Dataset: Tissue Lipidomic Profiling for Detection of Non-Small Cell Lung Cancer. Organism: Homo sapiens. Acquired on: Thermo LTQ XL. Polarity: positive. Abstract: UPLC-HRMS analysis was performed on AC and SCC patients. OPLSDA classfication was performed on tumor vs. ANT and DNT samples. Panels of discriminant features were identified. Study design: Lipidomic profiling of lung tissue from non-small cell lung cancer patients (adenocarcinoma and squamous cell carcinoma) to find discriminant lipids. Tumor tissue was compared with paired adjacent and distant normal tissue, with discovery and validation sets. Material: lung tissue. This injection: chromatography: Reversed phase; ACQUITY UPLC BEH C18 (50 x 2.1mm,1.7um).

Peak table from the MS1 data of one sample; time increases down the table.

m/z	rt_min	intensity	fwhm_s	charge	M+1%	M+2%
675.517	8.49	9.1e5	9	-	-	-
542.541	8.49	8.1e5	15	-	-	-
834.601	8.51	8.4e6	36	1	63	-
836.548	8.51	2.9e6	16	1	54	-
880.588	8.51	2.1e6	27	-	-	-
848.615	8.51	1.4e6	10	-	-	-
729.555	8.51	1.4e6	7	-	-	-
187.143	8.51	6.2e5	7	-	-	-
756.552	8.53	6.1e6	25	-	-	-
788.544	8.53	5.0e6	38	1	63	-
681.485	8.53	3.5e6	28	-	-	-
732.586	8.53	3.5e6	15	-	-	-
850.632	8.53	1.6e6	10	-	-	-
551.503	8.53	1.5e6	21	-	-	-
812.541	8.55	4.0e6	94	-	-	-
825.619	8.55	4.0e6	23	-	-	-
452.322	8.55	1.7e6	14	-	-	-
226.120	8.55	1.1e6	54	-	-	-
658.541	8.57	7.6e6	20	1	38	23
787.188	8.57	1.5e6	10	-	-	-
761.145	8.57	1.0e6	8	-	-	-
905.594	8.59	5.0e6	31	-	-	-
688.527	8.59	2.8e6	22	1	67	-
728.602	8.59	2.7e6	19	1	48	-
760.010	8.59	1.3e6	14	-	-	-
339.289	8.59	1.2e6	22	-	-	-
808.584	8.60	8.5e6	51	1	58	-
764.557	8.60	6.8e6	21	1	54	-
806.568	8.60	2.4e6	68	1	51	-
888.568	8.60	1.8e6	44	-	-	-
722.557	8.60	1.7e6	20	-	-	-
734.023	8.60	1.4e6	9	-	-	-
844.653	8.60	1.2e6	12	-	-	-
883.610	8.62	6.1e6	14	-	-	-
740.520	8.62	3.3e6	39	-	-	-
846.635	8.62	2.7e6	17	1	59	-
684.554	8.62	2.6e6	20	1	59	-
780.551	8.62	1.5e6	35	-	-	-
692.556	8.62	1.4e6	12	-	-	-
634.540	8.62	1.4e6	14	-	-	-
758.602	8.64	2.5e6	17	1	59	-
313.274	8.64	1.2e6	15	-	-	-
826.621	8.64	1.1e6	16	-	-	-
577.518	8.66	8.5e6	28	1	50	-
890.655	8.66	9.7e5	9	-	-	-
865.580	8.68	6.8e6	15	1	56	23
710.570	8.68	1.5e6	27	-	-	-
870.657	8.70	2.8e6	22	1	83	-
717.590	8.70	1.5e6	14	-	-	-
741.526	8.70	1.4e6	38	-	-	-
730.572	8.70	9.7e5	14	-	-	-
192.386	8.70	6.3e5	12	-	-	-
760.643	8.72	3.1e6	27	-	-	-
884.612	8.72	2.6e6	20	-	-	-
192.135	8.72	1.3e6	20	-	-	-
682.485	8.72	1.2e6	10	-	-	-
721.554	8.74	6.3e6	45	-	-	-
767.977	8.74	1.1e6	8	-	-	-
824.645	8.76	3.0e6	21	-	-	-
888.646	8.78	3.6e6	23	1	72	-
734.500	8.78	3.3e6	20	-	-	-
768.480	8.78	2.5e6	23	1	49	-
787.209	8.80	9.1e5	8	-	-	-
140.011	8.80	7.3e5	8	-	-	-
872.653	8.84	1.9e6	17	-	-	-
179.892	8.84	6.7e5	13	-	-	-
552.535	8.86	2.3e6	22	-	-	-
653.551	8.86	1.3e6	44	-	-	-
179.641	8.86	1.2e6	21	-	-	-
197.637	8.86	7.1e5	8	-	-	-
534.524	8.87	2.0e6	21	-	-	-
553.538	8.87	1.4e6	22	-	-	-
734.637	8.89	3.2e6	18	-	-	-
718.509	8.91	1.9e6	17	-	-	-
735.114	8.93	1.4e6	15	-	-	-
772.641	8.93	9.3e5	10	-	-	-
835.667	8.95	2.9e6	17	-	-	-
729.558	8.95	1.3e6	35	-	-	-
535.528	8.95	1.2e6	12	-	-	-
816.627	8.97	1.8e6	25	-	-	-
339.289	8.97	1.3e6	18	-	-	-
114.091	8.97	9.3e5	35	-	-	-
746.626	8.99	5.7e6	8	-	-	-
785.651	8.99	1.7e6	13	-	-	-
909.622	8.99	8.9e5	10	-	-	-
807.573	8.99	8.4e5	6	-	-	-
537.536	8.99	7.7e5	10	-	-	-
751.593	9.01	5.1e6	17	-	-	-
802.574	9.01	3.1e6	15	1	36	-
764.640	9.01	1.7e6	49	-	-	-
203.151	9.01	9.4e5	17	-	-	-
914.662	9.03	3.6e6	18	1	49	-
714.542	9.03	2.6e6	16	-	-	-
701.530	9.03	1.4e6	35	-	-	-
836.545	9.03	1.3e6	50	-	-	-
758.623	9.03	1.3e6	32	-	-	-
187.143	9.03	7.8e5	9	-	-	-
740.557	9.07	7.4e6	21	1	45	-
760.492	9.07	1.3e6	10	-	-	-
341.305	9.07	1.2e6	7	-	-	-
